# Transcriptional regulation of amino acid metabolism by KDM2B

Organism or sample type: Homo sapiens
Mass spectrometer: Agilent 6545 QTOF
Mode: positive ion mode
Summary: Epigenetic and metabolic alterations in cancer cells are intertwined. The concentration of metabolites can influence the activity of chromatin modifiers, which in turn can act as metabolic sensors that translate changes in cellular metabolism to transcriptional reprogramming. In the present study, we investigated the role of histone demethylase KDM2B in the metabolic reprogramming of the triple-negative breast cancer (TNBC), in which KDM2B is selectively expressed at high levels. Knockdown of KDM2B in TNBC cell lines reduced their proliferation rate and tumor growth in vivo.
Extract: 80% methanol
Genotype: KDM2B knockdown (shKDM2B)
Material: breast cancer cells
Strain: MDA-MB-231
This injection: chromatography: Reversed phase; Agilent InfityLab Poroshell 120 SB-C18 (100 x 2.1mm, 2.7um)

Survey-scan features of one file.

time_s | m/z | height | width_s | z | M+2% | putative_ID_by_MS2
248 | 263.096 | 1.7e6 | 4 | 1 | - |
252 | 328.139 | 3.8e6 | 8 | 1 | 2 |
256 | 232.154 | 3.3e7 | 4 | 1 | 1 |
267 | 237.123 | 1.7e6 | 4 | 1 | - |
269 | 203.139 | 3.9e6 | 4 | 1 | - |
271 | 220.118 | 1.6e8 | 4 | 1 | 1 |
271 | 265.175 | 4.6e6 | 4 | 1 | - |
271 | 291.172 | 3.6e6 | 6 | 1 | 2 |
271 | 246.114 | 2.6e6 | 5 | 1 | - |
271 | 242.099 | 2.1e6 | 4 | 1 | - | C9H17NNaO5+
271 | 202.107 | 2.0e6 | 4 | - | - | C9H16NO4+
271 | 319.034 | 1.6e6 | 4 | - | - |
272 | 163.976 | 5.2e6 | 379 | - | - |
272 | 100.076 | 1.8e6 | 95 | - | - |
277 | 247.128 | 2.1e6 | 4 | - | - |
278 | 195.122 | 3.5e6 | 4 | 1 | - |
278 | 261.144 | 2.8e6 | 4 | 1 | 1 |
298 | 159.113 | 1.5e6 | 227 | - | - |
300 | 152.128 | 2.4e6 | 5 | - | - |
300 | 135.101 | 1.6e6 | 4 | - | - |
300 | 180.159 | 1.6e6 | 4 | 1 | 2 |
312 | 205.097 | 1.5e8 | 4 | 1 | 1 |
312 | 188.070 | 4.9e7 | 5 | 1 | 1 |
312 | 409.187 | 8.1e6 | 3 | 1 | 3 | C22H25N4O4+
312 | 146.117 | 2.8e6 | 3 | - | - |
324 | 208.064 | 4.7e6 | 4 | 1 | - |
324 | 253.121 | 2.0e6 | 4 | 1 | 4 |
324 | 222.079 | 1.9e6 | 4 | 1 | - |
324 | 144.065 | 1.9e6 | 4 | - | - |
326 | 298.096 | 1.9e7 | 4 | 1 | 5 | 5'-methylthioadenosine, C11H15N5O3S [M+H]+
327 | 314.091 | 4.7e6 | 5 | 1 | 5 |
327 | 296.081 | 1.7e6 | 5 | 1 | - |
329 | 135.101 | 2.3e6 | 4 | - | - |
330 | 295.128 | 1.6e6 | 4 | - | - |
334 | 256.175 | 1.8e6 | 4 | 1 | - |
334 | 239.149 | 1.8e6 | 4 | 1 | - |
338 | 160.042 | 1.7e6 | 4 | - | - |
339 | 246.169 | 3.4e6 | 4 | 1 | - |
343 | 231.170 | 2.8e6 | 4 | 1 | - | C11H23N2O3+
352 | 180.102 | 2.8e6 | 4 | - | - |
352 | 130.159 | 1.6e6 | 6 | 1 | - |
354 | 115.075 | 4.8e7 | 5 | 1 | - |
354 | 132.102 | 4.8e6 | 6 | - | - |
354 | 97.065 | 4.0e6 | 5 | 1 | - |
361 | 114.092 | 8.5e6 | 6 | - | - | C6H12NO+
362 | 180.065 | 3.7e6 | 4 | 1 | - | C9H10NO3+
365 | 335.105 | 5.7e6 | 5 | 1 | 4 |
377 | 442.147 | 4.8e6 | 4 | 1 | 3 | folic acid, C19H19N7O6 [M+H]+
378 | 300.201 | 2.4e6 | 13 | 1 | - | C12H26O7 [M+NH4]+
382 | 454.247 | 2.3e6 | 4 | 2 | - |
383 | 196.003 | 5.7e6 | 336 | 1 | - |
384 | 234.133 | 1.3e7 | 4 | 1 | - |
391 | 265.154 | 2.4e6 | 4 | 1 | 1 |
401 | 194.081 | 8.6e6 | 5 | 1 | - | C10H11NO3 [M+H]+
401 | 239.139 | 4.3e6 | 5 | 1 | - | C12H19N2O3+
407 | 318.191 | 1.6e6 | 29 | - | - |
414 | 344.227 | 6.0e6 | 8 | 1 | 2 | C14H30O8 [M+NH4]+
414 | 329.149 | 2.9e6 | 4 | 1 | 2 |
419 | 149.117 | 2.9e6 | 6 | 1 | - |
419 | 194.175 | 1.5e6 | 6 | 1 | - |
420 | 113.096 | 2.7e6 | 8 | - | - | C7H13O+
434 | 245.185 | 2.4e6 | 4 | 1 | - |
446 | 388.254 | 9.8e6 | 5 | 1 | 3 | C16H34O9 [M+NH4]+
454 | 950.291 | 2.2e6 | 6 | 1 | - |
454 | 950.492 | 1.8e6 | 6 | 1 | - |
454 | 950.089 | 1.6e6 | 6 | 1 | - |
459 | 252.575 | 1.8e6 | 12 | 3 | - |
460 | 953.292 | 1.8e6 | 6 | - | - |
460 | 953.091 | 1.7e6 | 6 | - | - |
460 | 794.412 | 1.6e6 | 6 | - | - |
460 | 953.494 | 1.5e6 | 6 | - | - |
465 | 646.625 | 2.5e6 | 4 | - | - |
465 | 904.872 | 2.3e6 | 4 | 1 | - |
465 | 565.923 | 2.3e6 | 4 | - | - |
465 | 905.074 | 2.0e6 | 4 | - | - |
465 | 646.769 | 1.9e6 | 4 | - | - |
465 | 754.230 | 1.9e6 | 4 | - | - |
465 | 566.049 | 1.8e6 | 4 | - | - |
465 | 904.671 | 1.8e6 | 5 | 1 | - |
465 | 565.798 | 1.7e6 | 4 | 2 | - |
466 | 948.088 | 5.6e6 | 6 | 1 | - |
466 | 948.287 | 4.9e6 | 6 | 1 | - |
466 | 947.888 | 4.7e6 | 4 | 1 | - |
466 | 790.241 | 4.6e6 | 6 | 1 | - |
466 | 677.494 | 4.5e6 | 6 | - | - |
466 | 592.933 | 3.9e6 | 4 | - | - |
466 | 677.637 | 3.8e6 | 6 | - | - |
466 | 948.487 | 3.7e6 | 6 | - | - |
466 | 790.075 | 3.4e6 | 6 | 3 | - |
466 | 593.059 | 3.2e6 | 5 | - | - |
466 | 677.351 | 3.0e6 | 5 | 1 | - |
466 | 790.576 | 3.0e6 | 5 | - | - |
466 | 677.780 | 2.7e6 | 6 | - | - |
466 | 592.807 | 2.5e6 | 4 | 2 | - |
466 | 593.183 | 2.4e6 | 4 | - | - |
466 | 948.688 | 2.2e6 | 5 | - | - |
466 | 1184.860 | 1.9e6 | 6 | 1 | - |
466 | 646.484 | 1.8e6 | 5 | - | - |
466 | 947.687 | 1.7e6 | 6 | - | - |
466 | 677.922 | 1.6e6 | 4 | - | - |
